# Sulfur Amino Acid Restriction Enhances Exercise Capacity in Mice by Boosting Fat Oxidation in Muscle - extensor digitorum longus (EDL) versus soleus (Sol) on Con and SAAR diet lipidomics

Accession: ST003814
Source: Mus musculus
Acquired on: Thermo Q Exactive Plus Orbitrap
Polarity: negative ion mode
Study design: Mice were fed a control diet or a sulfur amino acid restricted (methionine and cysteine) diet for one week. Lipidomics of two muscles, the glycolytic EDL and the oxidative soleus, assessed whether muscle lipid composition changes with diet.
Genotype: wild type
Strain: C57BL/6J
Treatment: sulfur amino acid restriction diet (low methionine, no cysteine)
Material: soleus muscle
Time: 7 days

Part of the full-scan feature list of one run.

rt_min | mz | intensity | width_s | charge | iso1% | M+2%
18.80 | 255.102 | 9.7e4 | 21 | - | - | -
18.80 | 999.771 | 6.5e4 | 39 | - | - | -
18.80 | 787.828 | 6.4e4 | 24 | - | - | -
18.80 | 473.310 | 6.2e4 | 43 | - | - | -
18.80 | 219.855 | 5.4e4 | 35 | - | - | -
18.82 | 684.598 | 1.3e5 | 11 | - | - | -
18.82 | 978.464 | 1.3e5 | 10 | - | - | -
18.82 | 821.607 | 8.4e4 | 24 | - | - | -
18.82 | 864.488 | 6.4e4 | 8 | - | - | -
18.82 | 202.903 | 5.8e4 | 13 | - | - | -
18.84 | 661.687 | 1.9e5 | 39 | 1 | 50 | -
18.84 | 758.978 | 1.3e5 | 21 | - | - | -
18.84 | 981.770 | 1.1e5 | 112 | - | - | -
18.84 | 767.689 | 8.8e4 | 150 | - | - | -
18.84 | 270.216 | 7.1e4 | 172 | - | - | -
18.84 | 663.914 | 5.9e4 | 49 | - | - | -
18.84 | 423.234 | 5.8e4 | 10 | - | - | -
18.84 | 479.323 | 5.0e4 | 20 | - | - | -
18.84 | 817.584 | 5.0e4 | 18 | - | - | -
18.84 | 339.145 | 5.0e4 | 15 | - | - | -
18.84 | 313.218 | 4.9e4 | 10 | - | - | -
18.87 | 711.009 | 7.9e4 | 153 | - | - | -
18.87 | 766.614 | 6.6e4 | 7 | - | - | -
18.87 | 417.322 | 6.3e4 | 39 | - | - | -
18.87 | 384.171 | 6.0e4 | 17 | - | - | -
18.87 | 269.103 | 5.9e4 | 10 | - | - | -
18.89 | 789.664 | 9.2e4 | 131 | - | - | -
18.89 | 824.772 | 8.5e4 | 10 | - | - | -
18.89 | 661.917 | 6.4e4 | 28 | - | - | -
18.89 | 773.640 | 6.2e4 | 13 | - | - | -
18.89 | 429.213 | 6.2e4 | 14 | - | - | -
18.89 | 271.192 | 6.2e4 | 6 | - | - | -
18.89 | 477.234 | 5.5e4 | 14 | - | - | -
18.89 | 285.171 | 5.1e4 | 11 | - | - | -
18.89 | 275.169 | 5.1e4 | 11 | - | - | -
18.89 | 763.273 | 5.0e4 | 21 | - | - | -
18.91 | 780.746 | 1.1e5 | 13 | - | - | -
18.91 | 744.279 | 1.0e5 | 21 | 1 | 52 | -
18.91 | 311.151 | 8.9e4 | 133 | - | - | -
18.91 | 383.317 | 5.9e4 | 14 | - | - | -
18.91 | 385.187 | 5.3e4 | 8 | - | - | -
18.93 | 995.786 | 1.5e5 | 161 | - | - | -
18.93 | 759.968 | 1.0e5 | 32 | 3 | 147 | -
18.93 | 792.745 | 8.3e4 | 10 | - | - | -
18.93 | 343.176 | 8.1e4 | 13 | - | - | -
18.93 | 729.678 | 7.2e4 | 7 | - | - | -
18.93 | 255.366 | 7.0e4 | 17 | - | - | -
18.93 | 950.769 | 6.3e4 | 18 | - | - | -
18.93 | 653.611 | 5.7e4 | 17 | - | - | -
18.93 | 387.166 | 5.6e4 | 15 | - | - | -
18.96 | 820.558 | 9.7e4 | 123 | - | - | -
18.96 | 977.796 | 7.7e4 | 105 | - | - | -
18.96 | 536.549 | 6.8e4 | 7 | - | - | -
18.96 | 350.126 | 6.3e4 | 17 | - | - | -
18.96 | 341.206 | 5.8e4 | 21 | - | - | -
18.96 | 433.208 | 5.3e4 | 14 | - | - | -
18.98 | 283.118 | 7.2e4 | 71 | - | - | -
18.98 | 982.774 | 7.1e4 | 43 | - | - | -
18.98 | 255.100 | 6.8e4 | 8 | - | - | -
18.98 | 813.598 | 6.7e4 | 17 | - | - | -
18.98 | 297.171 | 4.9e4 | 10 | - | - | -
19.00 | 250.145 | 7.9e4 | 233 | - | - | -
19.00 | 257.176 | 7.4e4 | 8 | - | - | -
19.03 | 491.317 | 5.6e4 | 21 | - | - | -
19.05 | 758.963 | 2.0e5 | 32 | - | - | -
19.05 | 683.601 | 1.9e5 | 15 | - | - | -
19.05 | 742.989 | 1.1e5 | 32 | - | - | -
19.05 | 298.247 | 6.9e4 | 52 | - | - | -
19.05 | 734.940 | 6.7e4 | 14 | - | - | -
19.05 | 769.350 | 5.7e4 | 14 | - | - | -
19.07 | 794.761 | 1.9e5 | 13 | 1 | 57 | -
19.07 | 777.615 | 1.4e5 | 112 | - | - | -
19.07 | 927.947 | 9.9e4 | 27 | 1 | 77 | -
19.07 | 713.586 | 7.2e4 | 22 | - | - | -
19.07 | 433.113 | 5.6e4 | 14 | - | - | -
19.10 | 693.530 | 1.9e5 | 8 | 1 | 66 | -
19.10 | 916.574 | 1.8e5 | 11 | 1 | 50 | -
19.10 | 675.704 | 1.7e5 | 39 | - | - | -
19.10 | 838.787 | 1.1e5 | 13 | - | - | -
19.10 | 820.654 | 7.0e4 | 21 | - | - | -
19.10 | 231.087 | 7.0e4 | 90 | - | - | -
19.10 | 855.615 | 5.6e4 | 20 | - | - | -
19.10 | 396.393 | 5.2e4 | 10 | - | - | -
19.12 | 998.767 | 1.7e5 | 106 | - | - | -
19.12 | 795.539 | 9.5e4 | 109 | - | - | -
19.12 | 631.470 | 8.0e4 | 180 | - | - | -
19.12 | 375.166 | 7.8e4 | 41 | - | - | -
19.12 | 865.672 | 6.6e4 | 11 | - | - | -
19.12 | 747.645 | 6.2e4 | 24 | - | - | -
19.12 | 221.853 | 5.6e4 | 8 | - | - | -
19.12 | 213.077 | 5.4e4 | 14 | - | - | -
19.14 | 703.734 | 1.7e5 | 38 | 1 | 56 | -
19.14 | 758.941 | 1.6e5 | 31 | - | - | -
19.14 | 987.787 | 1.5e5 | 20 | 1 | 76 | -
19.14 | 342.681 | 9.6e4 | 126 | - | - | -
19.14 | 885.676 | 8.0e4 | 14 | - | - | -
19.14 | 225.113 | 6.5e4 | 54 | - | - | -
19.14 | 985.884 | 6.2e4 | 21 | - | - | -
19.14 | 447.224 | 6.1e4 | 15 | - | - | -
19.17 | 340.684 | 9.6e4 | 156 | - | - | -
19.17 | 676.707 | 9.0e4 | 36 | - | - | -
19.17 | 357.156 | 7.2e4 | 87 | - | - | -
19.17 | 341.206 | 6.3e4 | 14 | - | - | -
19.17 | 338.687 | 5.5e4 | 11 | - | - | -
19.19 | 283.418 | 8.9e4 | 39 | - | - | -
19.19 | 689.719 | 8.4e4 | 32 | - | - | -
19.19 | 461.239 | 8.1e4 | 81 | - | - | -
19.19 | 821.608 | 7.0e4 | 15 | - | - | -
19.19 | 736.226 | 6.5e4 | 38 | - | - | -
19.19 | 371.124 | 6.4e4 | 17 | - | - | -
19.19 | 443.228 | 5.6e4 | 15 | - | - | -
19.19 | 387.166 | 5.3e4 | 10 | - | - | -
19.21 | 957.851 | 6.7e4 | 60 | - | - | -
19.21 | 497.215 | 6.4e4 | 40 | - | - | -
19.24 | 535.546 | 1.8e5 | 31 | 1 | 44 | -
19.24 | 989.757 | 1.5e5 | 20 | 1 | 86 | -
19.24 | 801.842 | 1.4e5 | 32 | - | - | -
19.24 | 415.234 | 6.8e4 | 35 | - | - | -
19.24 | 269.103 | 5.9e4 | 14 | - | - | -
19.26 | 911.691 | 1.6e5 | 13 | 1 | 88 | 60
19.26 | 411.348 | 7.4e4 | 126 | - | - | -
19.26 | 808.279 | 6.8e4 | 10 | 2 | 147 | -
19.26 | 236.096 | 6.6e4 | 17 | - | - | -
19.26 | 445.244 | 6.4e4 | 28 | - | - | -
19.28 | 996.789 | 1.0e5 | 179 | - | - | -
19.28 | 239.093 | 6.7e4 | 11 | - | - | -
19.28 | 494.225 | 5.2e4 | 17 | - | - | -
19.31 | 802.847 | 1.2e5 | 25 | - | - | -
19.31 | 283.118 | 7.3e4 | 14 | - | - | -
19.31 | 310.177 | 6.9e4 | 28 | - | - | -
19.33 | 744.277 | 9.5e4 | 13 | - | - | -
19.33 | 438.177 | 7.5e4 | 47 | - | - | -
19.35 | 760.294 | 2.0e5 | 10 | - | - | -
19.35 | 758.977 | 1.3e5 | 8 | - | - | -
19.35 | 862.594 | 7.4e4 | 67 | - | - | -
19.35 | 963.786 | 6.9e4 | 8 | - | - | -
19.35 | 425.257 | 6.2e4 | 20 | - | - | -
19.38 | 550.565 | 9.7e4 | 26 | - | - | -
19.38 | 736.219 | 7.8e4 | 10 | - | - | -
19.38 | 969.995 | 7.7e4 | 20 | - | - | -
19.38 | 385.140 | 7.0e4 | 8 | - | - | -
19.38 | 473.239 | 6.8e4 | 31 | - | - | -
19.38 | 661.917 | 6.6e4 | 13 | - | - | -
19.38 | 663.914 | 6.2e4 | 18 | - | - | -
19.38 | 857.594 | 6.2e4 | 11 | - | - | -
19.38 | 680.638 | 5.9e4 | 10 | - | - | -
19.38 | 763.273 | 5.8e4 | 8 | - | - | -
19.40 | 563.578 | 1.2e5 | 28 | - | - | -
19.40 | 283.416 | 9.7e4 | 56 | - | - | -
19.42 | 761.299 | 1.0e5 | 18 | - | - | -
19.42 | 962.709 | 6.2e4 | 8 | - | - | -
19.42 | 270.252 | 6.0e4 | 17 | - | - | -
19.42 | 853.445 | 5.5e4 | 11 | - | - | -
19.42 | 423.180 | 5.5e4 | 15 | - | - | -
19.42 | 491.317 | 4.8e4 | 22 | - | - | -
19.45 | 267.144 | 8.1e4 | 26 | - | - | -
19.45 | 461.145 | 7.1e4 | 18 | - | - | -
19.45 | 445.208 | 6.7e4 | 15 | - | - | -
19.47 | 717.749 | 1.4e5 | 39 | - | - | -
19.47 | 302.710 | 1.3e5 | 140 | - | - | -
19.47 | 403.264 | 8.3e4 | 50 | - | - | -
19.47 | 327.254 | 6.3e4 | 11 | - | - | -
19.49 | 822.792 | 1.3e5 | 13 | - | - | -
19.49 | 837.675 | 9.1e4 | 8 | - | - | -
19.49 | 796.593 | 8.7e4 | 175 | - | - | -
19.49 | 312.299 | 5.5e4 | 22 | - | - | -
19.52 | 758.956 | 1.7e5 | 14 | - | - | -
19.52 | 258.921 | 7.5e4 | 31 | - | - | -
19.52 | 748.388 | 6.7e4 | 22 | - | - | -
19.52 | 475.256 | 5.7e4 | 21 | - | - | -
19.54 | 742.982 | 8.6e4 | 14 | - | - | -
19.54 | 285.171 | 8.3e4 | 64 | - | - | -
19.54 | 731.766 | 8.0e4 | 22 | - | - | -
19.54 | 626.548 | 6.3e4 | 21 | - | - | -
19.56 | 298.943 | 1.5e5 | 17 | - | - | -
19.56 | 745.780 | 1.3e5 | 39 | - | - | -
19.56 | 503.203 | 8.6e4 | 21 | - | - | -
19.56 | 734.937 | 6.8e4 | 8 | - | - | -
19.56 | 443.169 | 6.5e4 | 26 | - | - | -
19.56 | 736.207 | 5.9e4 | 7 | - | - | -
19.56 | 554.283 | 5.6e4 | 17 | - | - | -
19.59 | 760.280 | 1.2e5 | 14 | 1 | 60 | -
19.59 | 223.985 | 8.8e4 | 70 | - | - | -
19.59 | 718.753 | 8.4e4 | 32 | - | - | -
19.59 | 441.251 | 8.3e4 | 54 | - | - | -
19.59 | 355.177 | 7.2e4 | 20 | - | - | -
19.59 | 341.206 | 7.2e4 | 11 | - | - | -
19.59 | 744.267 | 6.5e4 | 14 | - | - | -
19.59 | 660.554 | 5.2e4 | 10 | - | - | -
19.61 | 438.177 | 7.8e4 | 10 | - | - | -
19.61 | 211.986 | 7.3e4 | 45 | - | - | -
19.61 | 519.150 | 6.5e4 | 18 | - | - | -
19.61 | 366.271 | 6.3e4 | 11 | - | - | -
19.63 | 255.102 | 1.0e5 | 22 | - | - | -
19.63 | 259.082 | 7.6e4 | 70 | - | - | -
19.63 | 910.520 | 7.2e4 | 10 | - | - | -
19.63 | 568.125 | 7.2e4 | 40 | - | - | -
19.63 | 447.224 | 7.0e4 | 42 | - | - | -
19.63 | 445.244 | 6.3e4 | 13 | - | - | -
19.63 | 209.155 | 6.0e4 | 14 | - | - | -
